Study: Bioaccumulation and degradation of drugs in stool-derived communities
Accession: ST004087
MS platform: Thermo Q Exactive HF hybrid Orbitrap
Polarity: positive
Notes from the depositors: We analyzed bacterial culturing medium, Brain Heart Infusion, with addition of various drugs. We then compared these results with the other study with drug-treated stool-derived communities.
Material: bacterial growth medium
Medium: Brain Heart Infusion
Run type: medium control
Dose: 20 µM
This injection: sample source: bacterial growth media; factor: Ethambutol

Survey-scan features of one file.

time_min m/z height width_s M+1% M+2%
1.22 376.0590 5.7e5 7 - -
1.22 218.1540 4.5e5 46 - -
1.23 111.0919 3.5e6 9 - -
1.23 206.0560 6.7e5 6 - -
1.24 259.2017 1.3e6 13 15 -
1.24 314.0901 9.0e5 10 - -
1.24 207.1241 6.4e5 42 - -
1.24 69.0328 4.6e5 9 - -
1.25 211.1077 2.0e6 12 - -
1.25 311.0736 7.5e5 9 - -
1.25 573.2432 3.8e5 6 - -
1.25 69.0340 3.6e5 7 - -
1.26 301.1296 4.2e6 9 - -
1.26 231.1340 1.5e6 8 12 -
1.26 127.0391 1.5e6 8 - -
1.26 231.0799 5.7e5 8 - -
1.27 60.0450 2.8e6 4 - -
1.27 195.1129 1.2e6 7 - -
1.27 239.1390 7.9e5 11 - -
1.27 239.1754 6.6e5 13 - -
1.27 235.1077 3.9e5 8 - -
1.27 323.1116 3.8e5 11 - -
1.27 159.0765 3.7e5 11 - -
1.28 120.0809 2.5e6 11 10 -
1.28 245.1860 8.6e5 12 - -
1.28 343.2061 7.9e5 13 - -
1.28 259.1289 5.7e5 9 - -
1.28 184.1160 5.4e5 15 - -
1.28 242.0223 4.0e5 4 - -
1.28 169.0584 2.1e6 5 10 -
1.28 230.1024 1.7e6 33 - -
1.28 446.1957 1.3e6 14 31 -
1.28 146.0812 4.4e5 8 - -
1.28 160.0970 3.8e5 6 - -
1.29 166.0863 4.2e6 12 9 -
1.29 233.1284 3.5e5 9 - -
1.30 74.0969 4.3e6 7 - -
1.30 263.1059 4.8e5 7 - -
1.30 140.0529 3.9e5 6 - -
1.30 144.0656 5.7e5 6 - -
1.30 167.0638 3.8e5 5 - -
1.30 156.0656 3.5e5 10 - -
1.30 387.2602 3.3e5 16 - -
1.31 241.1547 2.2e6 8 14 -
1.31 181.1335 1.7e6 14 - -
1.31 223.1441 1.6e6 11 - -
1.31 199.1886 1.1e6 64 - -
1.31 132.0657 9.7e5 7 - -
1.31 224.0918 6.1e5 9 - -
1.31 168.0478 4.7e5 7 - -
1.31 227.0112 4.5e5 6 - -
1.31 344.0540 3.5e5 5 - -
1.32 342.2025 4.3e6 14 - -
1.32 159.0917 5.3e5 8 - -
1.32 170.1540 4.0e5 7 - -
1.33 364.1849 4.5e5 13 - -
1.35 60.0449 2.8e6 2 - -
1.35 79.0093 3.7e5 8 - -
1.36 102.0552 4.4e5 15 - -
1.37 252.1092 4.7e6 7 8 -
1.37 227.0816 2.3e6 6 21 -
1.37 201.1023 2.1e6 9 - -
1.37 316.1867 1.4e6 14 - -
1.37 125.1075 9.4e5 7 - -
1.37 397.2447 9.3e5 9 24 -
1.37 169.1336 9.1e5 7 - -
1.37 251.1027 8.8e5 8 - -
1.37 172.0968 7.0e5 16 - -
1.37 184.0969 6.7e5 10 - -
1.37 180.0880 6.4e5 9 - -
1.37 253.1911 5.2e5 12 - -
1.37 143.0815 5.1e5 7 - -
1.37 286.1762 4.5e5 13 - -
1.37 288.1958 4.3e5 6 - -
1.37 223.1077 4.2e5 11 - -
1.37 79.0346 4.2e5 16 - -
1.37 453.2709 3.9e5 14 - -
1.37 121.0650 3.3e5 8 - -
1.37 161.0921 3.1e6 6 8 -
1.37 201.1234 1.8e6 10 8 -
1.37 190.1074 1.6e6 8 - -
1.37 136.0618 9.8e5 9 - -
1.37 257.1133 6.6e5 7 - -
1.37 338.1689 4.8e5 14 - -
1.37 537.5354 4.0e5 35 52 -
1.37 268.1450 3.8e5 11 - -
1.38 197.0922 1.0e6 7 - -
1.38 171.1492 8.2e5 96 - -
1.39 115.0868 7.8e5 7 - -
1.39 384.3472 6.7e5 37 - -
1.39 193.1336 8.7e5 12 - -
1.39 249.0844 8.1e5 4 - -
1.39 255.1339 4.8e5 11 - -
1.39 127.0614 4.7e5 2 - -
1.39 279.1341 3.4e5 9 - -
1.40 316.1293 1.5e6 6 22 -
1.40 322.0486 1.3e6 6 - -
1.40 250.0589 8.1e5 7 - -
1.40 507.1176 6.1e5 5 23 -
1.41 492.1179 9.8e5 5 25 -
1.41 263.1503 4.9e5 17 - -
1.41 460.1801 3.6e5 4 - -
1.41 215.1755 4.5e6 11 15 -
1.41 246.1125 1.4e6 8 - -
1.41 414.2429 4.1e5 10 - -
1.42 142.0976 8.5e5 7 - -
1.42 390.2022 4.6e5 8 - -
1.42 128.0455 4.2e5 6 - -
1.42 254.1024 3.9e5 6 - -
1.43 128.0820 3.0e6 7 7 -
1.43 60.0449 2.7e6 5 - -
1.43 215.1025 1.7e6 14 13 -
1.43 127.0615 8.5e5 3 - -
1.43 213.1003 7.4e5 7 - -
1.43 150.0914 6.7e5 18 - -
1.43 202.1802 4.4e5 19 - -
1.43 445.1810 3.7e5 5 - -
1.43 203.1026 3.4e5 10 - -
1.44 435.2215 1.5e6 9 26 -
1.44 430.2667 7.2e5 9 - -
1.44 413.2395 1.8e6 11 - -
1.44 110.0352 9.5e5 7 - -
1.44 353.0542 3.3e5 5 - -
1.45 125.0711 4.2e6 4 - -
1.45 222.0873 5.2e5 9 - -
1.45 311.0737 3.9e5 9 - -
1.46 267.0774 1.1e6 10 13 -
1.46 417.1414 3.9e5 4 - -
1.46 206.0458 1.6e6 8 - -
1.46 312.0277 1.0e6 7 - -
1.46 395.1594 6.5e5 4 - -
1.46 240.0842 5.5e5 4 - -
1.46 299.0326 4.5e5 6 - -
1.47 60.0449 2.7e6 2 - -
1.47 214.0850 3.4e5 3 - -
1.48 222.0197 8.3e5 8 - -
1.48 232.1188 4.0e5 16 - -
1.48 218.1023 4.1e6 5 11 -
1.48 200.0918 1.3e6 13 11 -
1.48 225.1598 1.2e6 11 - -
1.48 248.1026 1.2e6 8 - -
1.48 177.1023 3.3e5 21 - -
1.49 74.0969 3.7e6 2 - -
1.49 186.0760 6.3e5 13 - -
1.50 312.1343 1.9e6 12 15 -
1.50 307.1501 6.4e5 13 - -
1.50 178.0975 1.4e6 10 - -
1.51 74.0969 4.6e6 9 - -
1.51 127.0391 9.7e5 10 - -
1.51 218.0847 8.9e5 10 - -
1.52 572.3080 6.1e5 12 - -
1.52 338.3418 4.8e5 24 - -
1.52 181.0608 1.2e6 7 - -
1.52 198.0874 8.8e5 7 - -
1.52 154.0500 3.7e5 5 - -
1.53 142.1227 1.1e6 12 - -
1.54 104.1073 4.1e6 7 6 -
1.54 118.1228 1.7e6 7 - -
1.54 229.1222 1.0e6 4 - -
1.54 426.1904 8.0e5 5 - -
1.54 287.1635 6.4e5 5 - -
1.54 256.1180 3.9e5 17 - -
1.54 269.1608 3.9e5 7 - -
1.55 130.0864 3.7e6 10 6 -
1.55 267.1452 2.8e6 10 12 -
1.55 154.0863 2.7e6 9 9 -
1.55 130.1228 8.6e5 8 - -
1.55 183.0765 5.2e5 7 - -
1.55 235.1077 3.7e5 7 - -
1.55 290.1533 1.9e6 7 14 -
1.55 154.0975 1.7e6 6 11 -
1.55 181.0971 1.5e6 8 10 -
1.55 332.2002 1.2e6 4 - -
1.55 158.1540 6.6e5 45 - -
1.55 305.1530 6.2e5 4 - -
1.55 134.0965 5.3e5 7 - -
1.55 558.2925 3.9e5 7 - -
1.55 61.2732 3.9e5 8 - -
1.55 433.1753 3.6e5 7 - -
1.55 271.1767 3.3e5 7 - -
1.56 366.1849 9.3e5 4 - -
1.56 71.0860 5.1e5 6 - -
1.57 145.0761 1.6e6 5 - -
1.57 230.0482 1.2e6 6 - -
1.57 101.1076 1.0e6 7 - -
1.57 225.1234 7.8e5 25 - -
1.57 194.0813 4.6e5 12 - -
1.57 273.1235 4.0e5 4 - -
1.57 323.1240 3.9e5 5 - -
1.57 191.0485 2.6e6 6 6 -
1.57 144.1020 1.1e6 11 - -
1.58 319.1184 4.7e6 3 11 4
1.58 237.1598 1.6e6 8 17 -
1.58 98.0968 1.5e6 7 - -
1.58 92.0373 4.3e5 5 - -
1.59 121.0762 2.1e6 5 - -
1.59 380.1500 1.3e6 3 16 -
1.59 138.0914 8.5e5 8 - -
1.59 230.1400 5.6e5 16 - -
1.59 361.1734 4.9e5 3 - -
1.59 224.9958 4.1e5 7 - -
1.59 195.1228 4.1e5 32 - -
1.59 148.0969 3.9e6 9 8 -
1.59 141.1023 2.6e6 7 - -
1.59 138.9954 1.6e6 28 - -
1.59 259.1441 7.5e5 16 - -
1.59 192.1496 5.0e5 5 - -
1.59 204.0868 4.5e5 9 - -
1.59 201.0871 3.6e5 6 - -
1.60 94.0655 4.6e6 3 7 -
1.60 211.1078 1.7e6 4 - -
1.61 195.1493 1.6e6 8 13 -
1.61 113.1076 8.8e5 8 - -
1.61 257.1283 8.1e5 7 - -
1.61 116.1072 5.5e5 10 - -
1.61 135.6179 5.0e5 2 - -
1.61 140.0819 2.4e6 5 - -
1.61 165.1024 1.3e6 9 - -
1.61 212.1282 1.2e6 10 - -
1.61 232.1446 9.8e5 7 24 -
1.61 155.1179 8.6e5 7 - -
1.61 417.0955 8.5e5 4 - -
1.61 235.9867 7.3e5 5 - -
1.61 228.1343 6.9e5 7 - -
1.61 623.3400 6.7e5 7 44 -
1.61 288.1919 5.8e5 7 - -
1.61 373.2448 5.7e5 5 - -
1.61 273.1598 5.3e5 7 - -
1.61 345.2136 5.3e5 5 - -
1.61 215.9955 5.3e5 4 - -
1.61 185.0922 5.0e5 11 - -
1.61 316.1497 4.7e5 7 - -
1.61 117.0661 4.6e5 5 - -
1.61 250.1287 4.3e5 9 - -
1.61 236.1646 4.2e5 3 - -
1.61 315.1705 3.7e5 5 - -
1.61 352.1731 3.5e5 5 - -
1.62 463.2414 2.0e6 4 29 -
1.62 570.3135 1.4e6 4 34 -
1.62 209.1285 1.2e6 7 - -
1.62 136.5076 6.7e5 3 - -
1.62 135.6182 6.2e5 2 - -
1.62 385.1830 3.6e5 3 - -
1.63 315.1452 1.1e6 8 - -
1.63 277.0133 9.7e5 5 - -
1.63 244.1311 4.1e5 4 - -
1.63 195.1129 1.8e6 5 - -
1.63 197.1285 1.3e6 6 - -
1.63 227.1501 1.1e6 6 21 -
1.63 338.0798 1.1e6 9 - -
1.63 119.0354 9.9e5 8 - -
1.63 284.1606 9.3e5 5 - -
1.63 374.1746 8.5e5 5 - -
1.63 218.1023 8.3e5 5 - -
1.63 83.0608 8.0e5 28 - -
1.63 343.0588 7.8e5 8 - -
1.63 271.1660 7.4e5 15 - -
1.63 79.0236 6.9e5 7 - -
1.63 376.1867 5.8e5 9 - -
1.63 439.2553 5.5e5 9 - -
1.63 287.0697 4.7e5 4 - -
1.63 781.3058 4.4e5 3 - -
1.63 350.1691 4.1e5 10 - -
1.63 353.1568 3.7e5 3 - -
1.64 81.0175 2.3e6 19 - -
1.64 507.2431 1.5e6 4 25 -
1.64 179.1179 9.4e5 12 - -
1.64 360.2130 6.7e5 7 - -
1.64 60.7829 6.3e5 5 - -
1.64 60.7838 4.7e5 5 - -
1.64 364.2232 4.5e5 4 - -
1.65 354.1344 3.3e6 4 12 -
1.65 136.0694 2.2e6 5 - -
1.65 136.0565 2.2e6 5 - -
1.65 112.0508 1.9e6 5 - -
1.65 428.2143 1.2e6 4 19 -
1.65 340.1691 8.3e5 3 - -
1.65 539.1804 7.5e5 3 29 -
1.65 158.0925 6.7e5 4 - -
1.65 99.0557 6.2e5 4 - -
1.65 265.1171 6.2e5 6 - -
1.65 275.1603 5.8e5 5 - -
1.65 103.0546 5.2e5 7 - -
1.65 384.0854 4.9e5 9 - -
1.65 176.1070 3.7e5 7 - -
1.65 244.1182 3.6e5 20 - -
1.65 538.3234 3.5e5 6 - -
1.65 222.1126 4.5e6 6 13 -
1.65 186.0874 4.5e6 5 7 8
1.65 169.0609 2.4e6 4 - -
1.65 171.1128 8.0e5 6 - -
1.65 115.0868 6.1e5 6 - -
1.65 285.1439 5.9e5 6 - -
1.65 457.2658 5.7e5 8 - -
1.65 302.1711 4.5e5 12 - -
1.66 241.0620 8.6e5 4 - -
1.66 541.1228 5.5e5 3 33 -
1.66 281.0333 4.6e5 4 - -
1.66 536.3083 4.5e5 7 - -
1.66 482.1336 3.6e5 3 - -
1.67 97.0764 3.3e6 5 - -
1.67 379.1726 3.0e6 2 17 -
1.67 258.1351 1.2e6 2 - -
1.67 415.1976 4.7e5 4 - -
1.67 155.0816 2.8e6 5 8 -
1.67 345.0018 1.3e6 3 - -
1.67 217.1184 1.0e6 11 - -
1.67 225.1598 1.0e6 4 - -
1.67 175.0017 9.4e5 4 - -
1.67 264.1378 6.9e5 5 - -
1.67 340.0229 6.1e5 3 - -
1.67 216.1019 5.6e5 3 - -
1.67 189.1135 5.3e5 8 - -
1.67 253.1549 4.8e5 6 - -
1.67 381.0494 4.1e5 3 - -
1.67 355.1184 3.6e5 2 - -
1.67 612.3508 3.4e5 2 - -
1.68 192.1595 4.5e6 5 12 -
1.68 159.0278 4.1e6 4 - -
1.68 273.0845 3.9e6 2 10 -
1.68 125.0711 3.7e6 17 - -
1.68 111.0556 3.2e6 16 - -
1.68 229.1183 2.3e6 7 - -
1.68 118.1229 1.7e6 6 - -
1.68 182.1038 1.4e6 3 - -
1.68 213.1234 1.2e6 12 - -
1.68 211.1442 1.2e6 12 - -
1.68 236.9707 1.1e6 4 - -
1.68 295.0664 1.1e6 3 - -
1.68 267.1704 7.9e5 8 - -
1.68 215.1023 7.7e5 4 - -
1.68 211.0901 4.8e5 4 - -
1.68 207.1127 4.2e5 5 - -
1.68 377.1005 3.6e5 2 - -
1.68 322.1256 3.5e5 2 - -
1.68 386.0280 3.3e5 3 - -
1.69 138.0429 2.6e6 4 - -
1.69 278.1136 2.6e6 5 14 -
1.69 113.0348 2.0e6 4 - -
1.69 128.0820 1.1e6 4 - -
1.69 486.1768 9.4e5 2 - -
1.69 170.0925 8.8e5 4 - -
1.69 188.1645 4.8e5 8 - -
1.69 185.1286 4.8e5 6 - -
1.70 102.1029 2.9e6 4 - -
1.70 245.0769 9.5e5 4 - -
1.70 257.1498 7.8e5 5 - -
1.70 277.9971 7.4e5 4 - -
1.70 259.0791 6.1e5 2 - -
1.70 95.0495 4.1e5 4 - -
1.70 221.1285 3.7e5 5 - -
1.70 261.0873 3.5e5 2 - -
1.70 146.0713 3.7e6 4 7 -
1.70 120.0558 3.1e6 4 - -
1.70 284.1395 2.3e6 5 - -
1.70 144.0808 2.3e6 3 - -
1.70 254.1234 2.0e6 3 - -
1.70 282.1547 8.3e5 3 - -
1.70 161.1075 8.1e5 2 - -
1.70 274.2742 7.3e5 4 - -
1.70 566.0930 6.5e5 2 - -
1.70 195.0989 6.1e5 3 - -
1.70 297.1456 5.9e5 2 - -
1.70 163.0602 5.8e5 3 - -
1.70 346.1872 5.7e5 5 - -
1.70 230.1289 5.6e5 2 - -
1.70 260.1855 4.8e5 2 - -
1.70 134.0713 4.4e5 5 - -
1.70 324.2283 4.3e5 3 - -
1.70 165.0790 4.2e5 4 - -
1.70 451.1607 3.6e5 2 - -
1.70 168.0656 3.6e5 3 - -
1.70 186.1488 3.5e5 8 - -
1.71 67.0264 4.1e6 5 - -
1.71 128.1072 2.9e6 5 9 -
1.71 363.0499 2.0e6 6 - -
1.71 100.1124 2.0e6 6 - -
1.71 229.0972 1.1e6 7 - -
1.71 458.0623 1.0e6 3 - -
1.71 163.0867 6.9e5 5 - -
1.71 332.1389 6.2e5 2 - -
1.71 237.0968 5.8e5 4 - -
1.71 152.0706 4.8e5 3 - -
1.71 101.0343 3.5e5 2 - -
1.71 101.0361 3.3e5 2 - -
1.71 368.0288 2.6e6 6 19 -
1.71 350.1558 9.9e5 4 - -
1.71 67.2761 6.2e5 5 - -
1.71 301.1547 5.4e5 6 - -
1.71 124.0758 5.0e5 6 - -
1.71 67.2772 4.8e5 3 - -
1.71 87.0921 4.6e5 4 - -
1.71 213.1347 4.5e5 5 - -
1.71 283.2013 4.2e5 3 - -
1.71 178.0862 4.2e5 3 - -
1.71 110.5220 3.8e5 2 - -
1.72 114.0885 3.5e6 2 - -
1.72 313.1618 1.2e6 4 - -
1.72 136.0757 1.1e6 4 - -
1.72 302.1137 9.5e5 3 - -
